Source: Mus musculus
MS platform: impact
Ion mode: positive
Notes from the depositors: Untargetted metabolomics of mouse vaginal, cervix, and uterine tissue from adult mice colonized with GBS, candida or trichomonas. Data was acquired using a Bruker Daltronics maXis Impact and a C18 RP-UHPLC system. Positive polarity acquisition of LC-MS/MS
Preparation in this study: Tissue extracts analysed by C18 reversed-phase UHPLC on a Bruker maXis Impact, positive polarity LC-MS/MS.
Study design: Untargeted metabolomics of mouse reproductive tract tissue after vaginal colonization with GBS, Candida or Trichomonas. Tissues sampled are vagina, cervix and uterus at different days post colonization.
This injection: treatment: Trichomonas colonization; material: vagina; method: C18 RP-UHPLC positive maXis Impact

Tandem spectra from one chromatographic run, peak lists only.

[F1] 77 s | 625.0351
strong (>30%): 622.0293
medium (5-30%): 540.0062 623.0321
weak (<5%): 475.9947 477.9903 558.0171

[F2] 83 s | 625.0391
strong (>30%): 622.0291
medium (5-30%): 540.0056 623.0318
weak (<5%): 475.9939 477.9893 558.0167

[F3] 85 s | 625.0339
strong (>30%): 622.0289
medium (5-30%): 540.0059 623.0321
weak (<5%): 393.9709 475.9933 477.9890 558.0172

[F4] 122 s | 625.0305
strong (>30%): 622.0292
medium (5-30%): 540.0057 623.0322
weak (<5%): 475.9924 477.9885 558.0170

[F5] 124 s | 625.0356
strong (>30%): 622.0294
medium (5-30%): 540.0057 623.0325
weak (<5%): 475.9933 477.9895 558.0162

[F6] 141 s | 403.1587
strong (>30%): 403.1582
medium (5-30%): 123.1166 145.0509 202.1101

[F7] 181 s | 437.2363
strong (>30%): 437.2377
medium (5-30%): 110.0713 120.0807
weak (<5%): 86.0994 202.1073

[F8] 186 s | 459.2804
strong (>30%): 86.0976 89.0596 133.0859 136.0782 202.1073 285.1530 456.2657

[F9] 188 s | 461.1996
strong (>30%): 459.1829 461.2001

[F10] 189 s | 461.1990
strong (>30%): 461.1999
medium (5-30%): 459.1856
weak (<5%): 102.0896 120.0810

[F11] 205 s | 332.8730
strong (>30%): 99.0442 123.1158 143.0949 145.0491 159.0646 202.1078 216.1233
medium (5-30%): 81.0693 115.0403 245.1509

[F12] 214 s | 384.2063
strong (>30%): 381.6968 384.2052
medium (5-30%): 123.1180 145.0480 202.1083 251.0831 313.2014 331.2140

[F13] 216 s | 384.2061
strong (>30%): 183.1497 205.1318
medium (5-30%): 156.1392 178.1211 196.1319
weak (<5%): 72.0822 184.1536 206.1364 384.2028

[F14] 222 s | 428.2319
strong (>30%): 428.2321
medium (5-30%): 177.1121 218.0971 251.0823 403.2108 425.2221 425.7309

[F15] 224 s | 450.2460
strong (>30%): 450.2447
medium (5-30%): 89.0609 133.0858 447.2369 447.7363
weak (<5%): 144.0778 177.1111 202.1080 277.0922 448.2341

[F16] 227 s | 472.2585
strong (>30%): 472.2584
medium (5-30%): 89.0575 102.0931 133.0848 469.2524 469.7539
weak (<5%): 141.0563 161.0658 177.1093 470.2540

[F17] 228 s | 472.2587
strong (>30%): 472.2601
medium (5-30%): 133.0878 469.2491 469.7496

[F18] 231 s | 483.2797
strong (>30%): 385.0506
medium (5-30%): 89.0607 133.0875 156.0792 311.0806 367.0398 368.0359 370.0350 386.0496 387.0458

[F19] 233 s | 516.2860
strong (>30%): 516.2862
medium (5-30%): 133.0846 333.0608 385.0477 513.2753
weak (<5%): 166.0891 177.1148 513.7766

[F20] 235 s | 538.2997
strong (>30%): 538.2988
medium (5-30%): 133.0870 144.0751 385.0444 535.2782 535.7964 536.2790
weak (<5%): 89.0606 177.1155 535.2416

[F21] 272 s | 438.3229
strong (>30%): 298.2002 338.2327 438.3233
medium (5-30%): 195.1374 202.1070 299.2061 339.2371
weak (<5%): 149.1307 338.1444

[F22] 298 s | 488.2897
strong (>30%): 488.2875
medium (5-30%): 116.1079 123.1176 486.2748
weak (<5%): 485.3229

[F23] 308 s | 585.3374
strong (>30%): 216.1242 371.2206 585.3414
medium (5-30%): 123.1178 159.0652 202.1080 217.1293 242.1465 324.2155 558.0176

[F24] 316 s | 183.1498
strong (>30%): 152.0618 153.0695
medium (5-30%): 105.0321 131.0438 140.0518 141.0716 154.0764 169.0998

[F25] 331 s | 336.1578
strong (>30%): 124.1130 136.0524
medium (5-30%): 123.1182 125.1141 137.0547 138.0493 331.2223 336.1563
weak (<5%): 162.0699 242.1383

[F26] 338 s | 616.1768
strong (>30%): 557.1642 616.1776
medium (5-30%): 558.1672 614.1818
weak (<5%): 498.1500 543.1496 555.1675 556.1720 559.1704

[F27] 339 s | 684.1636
strong (>30%): 521.1397 594.1686 656.1693 657.1725
medium (5-30%): 522.1415 539.1525 579.1428 595.1727 612.1832 658.1755

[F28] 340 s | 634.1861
strong (>30%): 616.1775 617.1785 632.1713
medium (5-30%): 557.1627 573.1600 614.1794 618.1843 634.1824
weak (<5%): 591.1689 603.6732

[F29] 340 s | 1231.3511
strong (>30%): 615.1691 616.1740 1231.3494
medium (5-30%): 571.1784 572.1852 613.1761 617.1761 1229.3497
weak (<5%): 614.1788 618.1832

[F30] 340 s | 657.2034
strong (>30%): 616.1777 617.1806
medium (5-30%): 557.1638 614.1812 618.1825
weak (<5%): 558.1666 615.1837

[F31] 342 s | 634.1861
strong (>30%): 616.1770 617.1794
medium (5-30%): 225.0905 437.1922 557.1558 574.1640 614.1763 618.1846 632.1749 634.1871

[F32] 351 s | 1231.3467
strong (>30%): 615.1683 616.1741 1231.3510
medium (5-30%): 571.1790 572.1836 613.1692 617.1797 1229.3514
weak (<5%): 614.1736 618.1844

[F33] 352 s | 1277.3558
strong (>30%): 615.1688 616.1734 1231.3464 1232.3474
medium (5-30%): 571.1791 572.1807 617.1774 1229.3553 1230.3556 1233.3521

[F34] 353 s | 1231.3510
strong (>30%): 615.1696 616.1743 1231.3480
medium (5-30%): 571.1792 572.1781 613.1673 617.1788 1229.3593
weak (<5%): 155.0698 614.1729

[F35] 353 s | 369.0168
strong (>30%): 97.9684 115.9785 337.0718
medium (5-30%): 325.0741 329.0656 346.0803 353.9624

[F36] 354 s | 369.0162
strong (>30%): 115.9806 133.9895 337.0741
medium (5-30%): 58.9614 85.0291 97.9676 247.9311 325.0760 329.0628 346.0791

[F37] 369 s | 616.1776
strong (>30%): 557.1639 616.1771
medium (5-30%): 558.1677 614.1802
weak (<5%): 498.1501 540.0051 555.1665 556.1699 559.1688 572.1513

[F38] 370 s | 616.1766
strong (>30%): 557.1643 616.1772
medium (5-30%): 558.1672 614.1818
weak (<5%): 498.1501 540.0005 543.1464 555.1662 559.1667 572.1463

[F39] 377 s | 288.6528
strong (>30%): 125.0006 184.0741 240.1001
medium (5-30%): 86.0973 104.1066 154.9428 190.9632 198.9688 216.9768 249.1884

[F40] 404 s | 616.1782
strong (>30%): 616.1768
medium (5-30%): 540.0045 557.1643 558.1668 614.1732 614.3347
weak (<5%): 393.9658 413.9739 477.9867 559.1702

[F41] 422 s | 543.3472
strong (>30%): 104.1074 487.2804
medium (5-30%): 146.9825 341.3066 488.2844
weak (<5%): 86.0979 342.3084 506.3662 543.3416

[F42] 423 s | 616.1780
strong (>30%): 616.1783
medium (5-30%): 104.1071 184.0733 477.9900 487.2814 488.2839 540.0059 546.3531 557.1647 558.1631

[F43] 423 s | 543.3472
strong (>30%): 104.1076 487.2798
medium (5-30%): 146.9826 341.3056 488.2822
weak (<5%): 86.0964 184.0756 342.3084 543.3434

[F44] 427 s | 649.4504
strong (>30%): 649.4496
medium (5-30%): 184.0754
weak (<5%): 184.0446 185.0770 633.1804 647.2067 647.7072

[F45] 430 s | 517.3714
strong (>30%): 517.3720
weak (<5%): 297.2769

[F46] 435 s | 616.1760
strong (>30%): 616.1772
medium (5-30%): 475.9952 477.9840 540.0086 557.1624 558.0231 558.1699 614.1793
weak (<5%): 393.9807 455.9914

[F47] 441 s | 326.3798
strong (>30%): 326.3788
medium (5-30%): 186.2239

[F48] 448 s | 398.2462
strong (>30%): 398.2456
weak (<5%): 396.2320

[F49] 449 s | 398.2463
strong (>30%): 398.2453
weak (<5%): 396.2278

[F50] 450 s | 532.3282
strong (>30%): 311.2950 312.2978 532.3338
medium (5-30%): 102.0920 408.3484
weak (<5%): 313.3029

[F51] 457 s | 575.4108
strong (>30%): 575.4126
weak (<5%): 575.3000

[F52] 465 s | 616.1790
strong (>30%): 540.0093 557.1647 616.1793
medium (5-30%): 288.9234 351.9581 393.9734 477.9842 558.0182 558.1673 614.1844

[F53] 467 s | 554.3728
strong (>30%): 554.3746
medium (5-30%): 104.1073 184.0756 340.3251
weak (<5%): 123.1190 299.1974 425.3042 425.8246 552.3960

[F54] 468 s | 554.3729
strong (>30%): 554.3732
medium (5-30%): 184.0728
weak (<5%): 104.1083 226.9554 264.2657 340.3231 426.3180 552.4053

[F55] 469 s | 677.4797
strong (>30%): 677.4793
medium (5-30%): 184.0725

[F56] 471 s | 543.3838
strong (>30%): 117.0899 175.1360 313.2006 331.2095 339.2207 389.2500 447.2872 505.3371 506.3565 541.3141

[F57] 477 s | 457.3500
strong (>30%): 457.3519

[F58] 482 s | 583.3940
strong (>30%): 583.3953
weak (<5%): 117.0936 184.0714 558.0179

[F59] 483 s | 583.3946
strong (>30%): 583.3935
weak (<5%): 117.0924 389.2549 447.2887 519.2526 558.0259 581.3633

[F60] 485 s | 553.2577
strong (>30%): 553.2562
medium (5-30%): 339.2206 506.3603
weak (<5%): 419.1896 504.3516

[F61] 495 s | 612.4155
strong (>30%): 612.4150
weak (<5%): 557.1671

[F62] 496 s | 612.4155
strong (>30%): 612.4156
weak (<5%): 301.2162 389.2562 447.2908 557.1655 563.3772 610.3861

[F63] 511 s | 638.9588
strong (>30%): 117.0922 303.1396 389.2516 505.3318 621.4175 635.4150 635.7435 636.4081 637.3835 637.4236

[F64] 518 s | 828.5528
strong (>30%): 146.9828 184.0735 645.4859 769.4763 828.5491
medium (5-30%): 623.5088 624.5077 646.4890 770.4796 774.5785

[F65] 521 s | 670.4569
strong (>30%): 670.4562
weak (<5%): 117.0921 184.0752 226.9519 311.2955 622.0291 667.4193

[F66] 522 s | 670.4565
strong (>30%): 670.4559
weak (<5%): 311.2686 389.2431 447.2943 505.3424 667.4238 668.4026

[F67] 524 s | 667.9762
strong (>30%): 226.9505 311.2948 447.2921 505.3264 563.3934 621.4201 622.0310 664.7592 665.4089 666.4426

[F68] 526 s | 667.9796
strong (>30%): 157.1058 175.1319 226.9495 283.2625 389.2514 447.2924 505.3322 622.0350 664.7568 665.4243

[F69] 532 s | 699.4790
strong (>30%): 184.0731 699.4761
medium (5-30%): 226.9519 311.2569 311.2981
weak (<5%): 125.0020 158.9632 185.0747 312.2976 674.0920

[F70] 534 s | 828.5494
strong (>30%): 146.9822 184.0735 645.4840 646.4864 769.4774 770.4780 828.5490
medium (5-30%): 623.5018 647.4913 771.4836

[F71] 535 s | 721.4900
strong (>30%): 184.0735 361.2734 721.4865
medium (5-30%): 185.0774 279.2659 362.2753 364.2621 542.4892 583.5076 718.4578

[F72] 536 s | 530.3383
strong (>30%): 527.3895 530.3380
medium (5-30%): 527.3455 528.3217 528.3958
weak (<5%): 329.2428

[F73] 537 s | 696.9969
strong (>30%): 311.2603 311.2935 447.2918 505.3405 563.3765 693.4457 694.4514 695.4033 695.4684

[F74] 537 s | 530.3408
strong (>30%): 527.3906 530.3354
medium (5-30%): 158.9632 528.3225 528.3961

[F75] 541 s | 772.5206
strong (>30%): 184.0736 772.5262
medium (5-30%): 146.9824 164.0073 195.0036 710.5154 729.4771 730.4818 769.4737 770.4733

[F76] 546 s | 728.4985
strong (>30%): 728.4950
medium (5-30%): 146.9820 184.0741 339.2870 361.2693 362.2784 545.4537 585.5240 668.4945 669.4392

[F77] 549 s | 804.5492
strong (>30%): 146.9812 184.0728 621.4827 745.4747 804.5457
medium (5-30%): 86.0960 185.0770 599.4999 622.4864 746.4755

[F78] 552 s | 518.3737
strong (>30%): 361.1918 417.2539 473.3160
medium (5-30%): 305.1288 362.1950 418.2552 474.3196
weak (<5%): 249.0669 306.1332 451.3725

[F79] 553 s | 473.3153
strong (>30%): 305.1289 361.1917
medium (5-30%): 249.0667 306.1293 362.1949 417.2531 418.2546
weak (<5%): 307.1318

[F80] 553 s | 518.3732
strong (>30%): 305.1280 361.1919 362.1953 417.2535
medium (5-30%): 184.8874 418.2564 473.3162 474.3222
weak (<5%): 249.0681 363.1932

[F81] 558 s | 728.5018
strong (>30%): 184.0723 339.2861
medium (5-30%): 146.9805 337.2722 340.2895 523.4689 545.4531 585.5211 669.4459 728.5010

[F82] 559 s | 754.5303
strong (>30%): 146.9811 184.0727 571.4663 695.4542 754.5256
medium (5-30%): 388.2933 549.4796 572.4719 611.5405 696.4567

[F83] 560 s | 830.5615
strong (>30%): 146.9803 184.0721 647.4962 648.5004 771.4876 830.5625
medium (5-30%): 207.9977 625.5118 772.4890 776.5836

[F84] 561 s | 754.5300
strong (>30%): 146.9811 184.0705 549.4879 571.4639 695.4534 754.5292
medium (5-30%): 388.2957 572.4674 611.5320 696.4603

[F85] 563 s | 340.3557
strong (>30%): 340.3554
medium (5-30%): 88.0763 338.3415

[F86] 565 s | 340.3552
strong (>30%): 340.3554
medium (5-30%): 88.0754
weak (<5%): 338.3345

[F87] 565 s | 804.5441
strong (>30%): 146.9812 184.0727 621.4810 745.4699 804.5441
medium (5-30%): 86.0965 599.4981 622.4867 623.4919 746.4730

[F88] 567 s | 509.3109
strong (>30%): 509.3105
medium (5-30%): 184.8872
weak (<5%): 506.3554

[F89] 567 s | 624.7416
strong (>30%): 622.0229
medium (5-30%): 540.0009 623.0267
weak (<5%): 393.9665 455.9821 475.9884 477.9844 558.0116

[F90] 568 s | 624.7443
strong (>30%): 622.0226
medium (5-30%): 539.9998 623.0247
weak (<5%): 393.9668 455.9805 475.9898 477.9826 558.0117

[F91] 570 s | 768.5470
strong (>30%): 627.5281 628.5336
medium (5-30%): 184.0711 203.1786 226.9500 267.2692 341.3029 362.9256 629.5323
weak (<5%): 330.2787

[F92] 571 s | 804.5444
strong (>30%): 184.0723 804.5447
medium (5-30%): 86.0962 146.9812 226.9505 599.4956 621.4805 622.4822 745.4699 746.4739

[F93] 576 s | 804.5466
strong (>30%): 184.0717 804.5439
medium (5-30%): 146.9799 621.4784 622.4808 745.4668 746.4707
weak (<5%): 86.0966 185.0759 599.4920

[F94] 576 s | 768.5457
strong (>30%): 341.3007 627.5269 628.5309
medium (5-30%): 184.0729 203.1788 330.2747 342.3058 629.5359 766.1637 766.5010

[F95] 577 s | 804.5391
strong (>30%): 184.0716
medium (5-30%): 146.9811 226.9504 621.4779 622.4814 745.4688 746.4706 804.5443
weak (<5%): 86.0955 599.4948

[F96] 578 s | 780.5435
strong (>30%): 146.9805 184.0719 780.5425
medium (5-30%): 575.4969 597.4783 598.4809 721.4685 722.4724
weak (<5%): 385.2711 576.4987

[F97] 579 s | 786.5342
strong (>30%): 184.0719
medium (5-30%): 164.0070 185.0753 647.4966 649.5077 786.5320
weak (<5%): 603.5209 605.5428 648.5013 747.4777

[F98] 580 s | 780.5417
strong (>30%): 146.9806 184.0717 597.4765 721.4688 780.5421
medium (5-30%): 86.0955 575.4965 576.4982 598.4803 722.4741

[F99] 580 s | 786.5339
strong (>30%): 184.0716
medium (5-30%): 185.0748 647.4955 649.5100 786.5331
weak (<5%): 164.0062 603.5244 605.5425 648.5016 747.4822

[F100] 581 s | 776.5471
strong (>30%): 146.9802 184.0716 385.2698 597.4776 721.4682
medium (5-30%): 86.0960 386.2726 575.4969 598.4822 722.4769

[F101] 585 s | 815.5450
strong (>30%): 184.0719 815.5504
medium (5-30%): 185.0764 207.9974 627.5327 812.5084 813.5123
weak (<5%): 528.2385 629.5363 673.5070

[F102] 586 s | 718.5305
strong (>30%): 577.5123 578.5137
medium (5-30%): 184.0712 226.9520 264.2729 265.2479 308.2932 579.5175 693.4586 716.7983

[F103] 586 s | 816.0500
strong (>30%): 184.0718 816.0534
medium (5-30%): 207.9938 812.5140 813.5103 814.5333
weak (<5%): 164.0065 185.0754 628.5261 629.5285

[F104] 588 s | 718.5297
strong (>30%): 577.5111 578.5156
medium (5-30%): 158.9626 184.0730 226.9503 239.2323 265.2488 579.5181 693.4478 716.7955

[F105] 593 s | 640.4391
strong (>30%): 640.4377
medium (5-30%): 119.0826 145.0980 216.9229 638.7400

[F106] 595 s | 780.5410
strong (>30%): 146.9805 184.0714 597.4781 721.4652 780.5427
medium (5-30%): 386.2730 575.4931 576.4996 598.4818 722.4742

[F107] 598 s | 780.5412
strong (>30%): 146.9804 184.0716 597.4764 721.4672 780.5424
medium (5-30%): 86.0957 575.4949 576.5007 598.4761 722.4673

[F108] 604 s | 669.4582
strong (>30%): 226.9479 669.4587
medium (5-30%): 90.9769 158.9637 216.9221 264.2673 265.9593 622.0205

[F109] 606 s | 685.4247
strong (>30%): 682.7827 683.1171 683.4506 685.4295
medium (5-30%): 129.9848 184.0719 216.9195 226.9480 352.8027 683.7867

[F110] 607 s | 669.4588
strong (>30%): 226.9494 669.4600
medium (5-30%): 90.9731 129.9861 158.9624 264.2644 311.2915
weak (<5%): 227.9560 265.2692 622.0204

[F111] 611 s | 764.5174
strong (>30%): 623.4956 624.4976
medium (5-30%): 184.0714 226.9473 625.4964 627.5244 761.1642 761.5015 761.8322 762.4931

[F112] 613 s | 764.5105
strong (>30%): 623.4958 624.5000
medium (5-30%): 164.0064 184.0722 226.9487 313.2686 354.2756 625.4983 761.1667 761.4937

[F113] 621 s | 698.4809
strong (>30%): 226.9487 698.4791
medium (5-30%): 90.9755 158.9662 216.9199 311.2925 312.2959 362.9237 682.6862 696.7916

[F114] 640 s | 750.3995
strong (>30%): 709.3736 710.3731 711.3736
medium (5-30%): 216.9243 226.9499 361.2729 712.3755
weak (<5%): 265.9601 352.8958 713.3792

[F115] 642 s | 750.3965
strong (>30%): 709.3735 710.3762 711.3727
medium (5-30%): 226.9496 712.3743
weak (<5%): 158.9626 216.9186 361.2705 713.3793

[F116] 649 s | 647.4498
strong (>30%): 647.4543
medium (5-30%): 129.9877 216.9162 226.9507 265.9610 291.1118 347.1702 441.2897 442.2889
weak (<5%): 243.9423

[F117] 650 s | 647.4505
strong (>30%): 647.4504
medium (5-30%): 158.9636 200.9528 226.9510 243.9422 265.9594 291.1069 347.1756 441.2855 628.7457

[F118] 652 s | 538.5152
strong (>30%): 264.2667
medium (5-30%): 129.9874 252.2673 265.2691 265.9604 282.2754
weak (<5%): 90.9753 158.9635 226.9479 283.2844
